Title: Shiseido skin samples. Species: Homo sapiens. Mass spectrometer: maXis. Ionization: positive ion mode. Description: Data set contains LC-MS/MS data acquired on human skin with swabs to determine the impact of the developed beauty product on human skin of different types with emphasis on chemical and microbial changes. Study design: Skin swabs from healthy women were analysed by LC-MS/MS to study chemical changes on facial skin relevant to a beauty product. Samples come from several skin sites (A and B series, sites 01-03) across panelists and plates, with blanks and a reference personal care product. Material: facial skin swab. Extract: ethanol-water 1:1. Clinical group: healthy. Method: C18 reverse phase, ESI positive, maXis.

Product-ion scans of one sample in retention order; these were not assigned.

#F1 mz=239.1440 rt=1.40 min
ms2 = [(89.0593, 36), (133.0853, 100), (134.0916, 5), (171.0350, 5), (177.1098, 20), (195.1189, 15), (200.9428, 5), (210.0735, 5), (221.1394, 5), (223.1197, 5)]

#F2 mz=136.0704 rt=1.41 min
ms2 = [(100.9305, 11), (107.9413, 2), (112.9899, 11), (114.0017, 10), (136.0733, 100)]

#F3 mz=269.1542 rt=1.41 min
ms2 = [(117.0899, 28), (136.1125, 12), (145.0840, 15), (157.0822, 100), (157.1183, 12), (158.0870, 13), (222.0716, 12), (229.0772, 13), (234.9516, 18), (242.0323, 14)]

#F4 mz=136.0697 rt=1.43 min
ms2 = [(99.0788, 13), (117.0888, 12), (136.0731, 100)]

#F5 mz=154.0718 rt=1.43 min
ms2 = [(97.0036, 18), (125.0027, 31), (134.0546, 20), (136.0717, 27), (136.1076, 15), (144.0282, 25), (152.0304, 17), (154.0720, 100)]

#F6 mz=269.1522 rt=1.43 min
ms2 = [(101.0588, 10), (105.0661, 7), (145.0835, 7), (157.0821, 100), (158.0820, 8), (164.0964, 8), (198.9263, 10), (216.9132, 11), (227.0312, 9), (229.1208, 7)]

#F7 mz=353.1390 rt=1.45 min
ms2 = [(209.0705, 26), (219.0490, 59), (220.0603, 14), (237.0637, 100), (238.0677, 13), (263.0848, 21), (306.0056, 13), (307.1036, 75), (307.1395, 42), (308.1097, 15)]

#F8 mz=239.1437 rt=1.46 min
ms2 = [(89.0590, 38), (90.0631, 4), (133.0856, 100), (151.0941, 18), (177.1114, 25), (178.1152, 4), (195.1230, 11), (220.0586, 4), (223.1162, 7), (237.0670, 4)]

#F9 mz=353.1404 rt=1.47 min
ms2 = [(157.0812, 14), (191.0511, 7), (209.0660, 17), (219.0525, 39), (237.0648, 61), (260.9417, 9), (263.1022, 7), (278.1382, 8), (307.1069, 100), (307.1414, 19)]

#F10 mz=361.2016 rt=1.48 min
ms2 = [(128.0825, 35), (152.0310, 44), (197.1289, 62), (230.0449, 50), (230.1187, 97), (231.1116, 43), (234.9325, 42), (247.1212, 51), (289.1541, 100), (333.2574, 40)]

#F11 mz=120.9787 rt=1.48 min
ms2 = [(84.9594, 100), (88.0224, 34), (97.0089, 28), (97.0270, 24), (102.9701, 49), (120.9798, 60)]

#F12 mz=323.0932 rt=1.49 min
ms2 = [(167.0854, 8), (189.0415, 12), (207.0502, 18), (233.0720, 13), (251.0714, 24), (277.0948, 100), (278.0982, 21), (295.1021, 39), (308.1367, 9), (313.8658, 8)]

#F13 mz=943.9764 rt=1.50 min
ms2 = [(157.0870, 100), (471.2623, 23), (521.7109, 52), (607.9641, 20), (608.2233, 14), (608.9294, 31), (654.8274, 55), (714.8008, 38)]

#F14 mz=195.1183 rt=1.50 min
ms2 = [(133.1133, 19), (140.9576, 18), (166.9945, 29), (174.0140, 27), (174.9720, 16), (175.9699, 28), (176.9775, 100), (177.0665, 19), (179.0757, 13)]

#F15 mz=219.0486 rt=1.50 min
ms2 = [(115.9964, 31), (134.8239, 11), (171.0310, 52), (182.9773, 42), (183.1039, 41), (191.0695, 65), (199.9901, 59), (207.0497, 51), (209.0663, 100), (217.1021, 38)]

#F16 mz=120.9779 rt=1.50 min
ms2 = [(84.9603, 100), (90.5248, 25), (91.1827, 5), (99.5285, 16), (102.9709, 29), (104.0104, 10), (105.2223, 2)]

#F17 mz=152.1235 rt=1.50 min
ms2 = [(106.9845, 14), (135.0998, 100)]

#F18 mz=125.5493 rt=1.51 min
ms2 = [(80.9904, 49), (88.9906, 36), (97.0055, 82), (99.0036, 100), (99.0201, 46), (101.9062, 19), (105.0370, 48), (108.8655, 22)]

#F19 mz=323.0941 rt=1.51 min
ms2 = [(189.0399, 7), (207.0531, 16), (232.9426, 8), (251.0764, 17), (277.0962, 100), (278.0988, 13), (279.1204, 7), (294.9191, 8), (295.1071, 31), (318.1355, 7)]

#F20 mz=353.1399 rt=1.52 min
ms2 = [(173.0457, 32), (191.0632, 46), (209.0706, 37), (219.0517, 31), (237.0670, 92), (263.0833, 24), (307.1056, 100), (307.1401, 48), (308.1097, 33), (349.8912, 23)]

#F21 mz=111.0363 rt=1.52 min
ms2 = [(88.0224, 100), (97.0274, 85), (99.0111, 92), (99.0965, 15)]

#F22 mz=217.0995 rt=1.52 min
ms2 = [(134.9430, 7), (157.0833, 10), (190.0292, 7), (198.9588, 18), (199.9979, 4), (206.9827, 7), (209.0676, 14), (217.1028, 100)]

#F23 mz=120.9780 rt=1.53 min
ms2 = [(84.9599, 100), (85.9637, 5), (88.0205, 26), (90.9019, 13), (91.0258, 16), (102.9690, 39), (104.0824, 13), (111.0430, 27), (120.9802, 75)]

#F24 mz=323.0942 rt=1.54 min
ms2 = [(134.0450, 6), (189.0445, 6), (233.0685, 26), (251.0798, 16), (277.0943, 100), (278.0943, 15), (295.1085, 16), (296.1295, 12), (306.1407, 9), (323.0990, 19)]

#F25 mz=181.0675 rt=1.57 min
ms2 = [(97.9705, 16), (124.0583, 13), (141.9597, 12), (143.0617, 13), (146.0020, 12), (148.9752, 10), (159.9706, 52), (163.0826, 17), (177.9806, 15), (181.0703, 100)]

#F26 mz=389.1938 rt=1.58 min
ms2 = [(132.1035, 38), (157.0877, 27), (240.0973, 100), (241.0802, 31), (277.0934, 29), (299.0805, 32), (315.0897, 26), (318.8690, 26), (345.0891, 31), (371.1913, 37)]

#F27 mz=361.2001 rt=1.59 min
ms2 = [(119.0811, 37), (124.0427, 36), (230.1115, 100), (237.1048, 50), (242.1455, 27), (284.1256, 32), (289.1557, 29), (313.2014, 31), (344.1724, 27), (361.2004, 93)]

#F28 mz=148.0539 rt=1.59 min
ms2 = [(87.0432, 50), (88.9352, 46), (90.9508, 37), (104.0350, 55), (105.0368, 49), (113.0312, 51), (129.0196, 34), (129.9587, 34), (139.0517, 56), (148.0570, 100)]

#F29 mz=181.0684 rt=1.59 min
ms2 = [(88.9313, 12), (113.9613, 9), (124.0495, 8), (126.9660, 14), (157.9714, 21), (159.9686, 19), (162.0082, 16), (177.9794, 24), (181.0723, 100)]

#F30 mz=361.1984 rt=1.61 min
ms2 = [(119.0792, 65), (159.0241, 32), (195.0764, 31), (199.1883, 56), (230.1149, 100), (252.0739, 27), (260.1566, 27), (283.1276, 31), (289.1490, 35), (302.1274, 33)]

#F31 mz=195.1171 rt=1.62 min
ms2 = [(116.0767, 29), (119.0854, 34), (133.0895, 28), (138.0619, 36), (158.9733, 43), (161.0530, 31), (174.9849, 29), (175.9842, 29), (176.9808, 100), (188.0402, 39)]

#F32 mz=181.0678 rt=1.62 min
ms2 = [(125.9844, 37), (139.0491, 90), (141.9274, 36), (145.0993, 45), (157.9754, 100), (159.9637, 66)]

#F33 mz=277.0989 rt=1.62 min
ms2 = [(219.0518, 24), (221.9260, 32), (225.1682, 22), (226.9138, 21), (232.9371, 28), (235.0893, 21), (237.0617, 61), (249.0314, 23), (258.9646, 23), (277.0988, 100)]

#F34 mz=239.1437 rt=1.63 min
ms2 = [(89.0600, 30), (90.0649, 4), (133.0851, 46), (151.0942, 7), (163.0711, 2), (177.1092, 12), (192.0613, 2), (195.1220, 8), (196.1243, 2), (239.1474, 100)]

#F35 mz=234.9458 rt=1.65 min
ms2 = [(128.0684, 29), (143.9410, 38), (166.9990, 28), (173.0464, 34), (189.0457, 47), (197.0193, 32), (198.9294, 25), (207.0489, 80), (209.0691, 28), (219.0523, 100)]

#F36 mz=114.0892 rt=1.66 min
ms2 = [(97.0658, 13), (114.0908, 100)]

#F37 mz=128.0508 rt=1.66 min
ms2 = [(99.0015, 24), (105.0395, 43), (114.0424, 100), (117.1336, 5), (118.0039, 27)]

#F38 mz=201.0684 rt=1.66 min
ms2 = [(140.0678, 57), (155.9743, 79), (157.0924, 64), (159.9646, 44), (178.9978, 80), (184.9715, 100), (193.0908, 86)]

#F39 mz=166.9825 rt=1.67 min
ms2 = [(84.9576, 21), (102.9690, 11), (130.9720, 19), (148.9753, 14), (151.0958, 17), (162.0068, 24), (166.9843, 100)]

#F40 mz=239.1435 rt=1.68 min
ms2 = [(89.0598, 66), (107.0694, 3), (131.0671, 3), (133.0853, 100), (134.0892, 5), (151.0987, 8), (151.1262, 4), (157.0808, 6), (177.1105, 29), (195.1207, 19)]

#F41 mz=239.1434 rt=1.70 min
ms2 = [(89.0590, 54), (90.0643, 6), (107.0726, 4), (133.0856, 100), (134.0914, 9), (151.0945, 8), (177.1100, 32), (178.1132, 6), (195.1198, 6), (209.0653, 4)]

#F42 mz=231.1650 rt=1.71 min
ms2 = [(86.0967, 100), (116.0713, 79), (123.0866, 50), (132.1016, 85), (203.1695, 70), (204.0157, 59), (210.8813, 50)]

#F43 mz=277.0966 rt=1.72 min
ms2 = [(180.9458, 53), (183.8926, 55), (218.0140, 56), (219.0533, 100), (235.9479, 61), (237.0571, 69), (252.9632, 58), (257.2497, 56), (258.0905, 60), (275.1096, 78)]

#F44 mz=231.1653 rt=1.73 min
ms2 = [(152.9482, 13), (164.0631, 83), (168.0578, 18), (170.0719, 46), (179.0941, 100), (183.9125, 97), (185.1592, 31), (188.9709, 78), (195.9535, 40)]

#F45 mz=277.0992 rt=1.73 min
ms2 = [(185.0443, 10), (194.9108, 21), (209.0420, 10), (219.0498, 37), (235.9292, 13), (237.0683, 19), (251.0753, 10), (252.9584, 10), (257.9603, 11), (277.1014, 100)]

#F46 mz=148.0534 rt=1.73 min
ms2 = [(87.0469, 58), (133.0134, 95), (139.0510, 100)]

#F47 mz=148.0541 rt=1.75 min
ms2 = [(87.0442, 5), (117.0367, 21), (124.9728, 15), (130.0111, 14), (132.9577, 12), (139.0485, 100)]

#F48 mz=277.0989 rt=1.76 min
ms2 = [(176.1076, 61), (181.0268, 60), (186.8991, 66), (198.9554, 59), (199.0729, 56), (207.0529, 61), (217.0184, 74), (231.8860, 56), (234.9502, 100), (247.1188, 65)]

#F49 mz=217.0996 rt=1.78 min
ms2 = [(105.0305, 61), (157.0791, 86), (191.0592, 56), (199.9999, 100)]

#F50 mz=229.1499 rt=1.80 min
ms2 = [(86.0948, 100), (116.0728, 90), (116.0904, 44), (117.0699, 71), (127.0951, 26), (189.0435, 89), (227.0808, 78)]

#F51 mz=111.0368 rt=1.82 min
ms2 = [(90.5243, 100), (92.2523, 8), (99.5309, 60), (108.9522, 22)]

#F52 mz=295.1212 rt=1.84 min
ms2 = [(86.0873, 29), (120.0781, 49), (136.0759, 51), (139.0495, 33), (166.0863, 55), (182.0758, 28), (231.0204, 32), (249.0845, 38), (290.8866, 31), (295.1253, 100)]

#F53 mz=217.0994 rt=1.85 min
ms2 = [(157.0144, 56), (157.0883, 95), (172.1010, 41), (174.9782, 46), (177.1628, 44), (202.0388, 46), (206.9827, 76), (207.9145, 48), (209.0641, 100), (215.0912, 57)]

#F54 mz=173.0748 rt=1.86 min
ms2 = [(130.0362, 7), (138.9657, 5), (142.9996, 9), (150.0111, 6), (167.9453, 18), (173.0774, 100)]

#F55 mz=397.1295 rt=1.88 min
ms2 = [(189.0416, 8), (195.1116, 9), (219.0553, 16), (230.1153, 7), (263.0779, 31), (307.1057, 34), (320.1114, 9), (327.2163, 7), (351.0659, 8), (351.1313, 100)]

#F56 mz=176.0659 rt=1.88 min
ms2 = [(84.9509, 5), (98.9764, 8), (106.9893, 8), (139.9656, 7), (154.0567, 21), (156.9718, 10), (158.0027, 7), (158.9585, 8), (172.0224, 7), (176.0684, 100)]

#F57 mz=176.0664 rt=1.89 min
ms2 = [(106.9951, 7), (123.0463, 15), (124.9879, 12), (132.0411, 9), (149.0142, 7), (154.0557, 100), (154.0891, 2), (155.9792, 3), (158.9651, 9), (159.9784, 7)]

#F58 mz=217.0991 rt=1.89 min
ms2 = [(144.0838, 89), (147.9848, 34), (155.0290, 30), (157.0833, 100), (174.9825, 40), (175.0867, 20), (177.0611, 47), (189.0392, 41), (209.0646, 61), (213.0543, 52)]

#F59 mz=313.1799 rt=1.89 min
ms2 = [(90.0598, 14), (108.0697, 11), (133.0887, 11), (151.0981, 22), (163.0932, 14), (183.1104, 12), (207.1189, 28), (270.0280, 14), (289.9899, 12), (313.1831, 100)]

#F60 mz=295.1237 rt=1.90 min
ms2 = [(86.0996, 26), (95.0849, 19), (103.0494, 19), (120.0809, 30), (130.0595, 35), (140.0527, 21), (166.0856, 89), (205.0782, 28), (250.0891, 38), (295.1266, 100)]
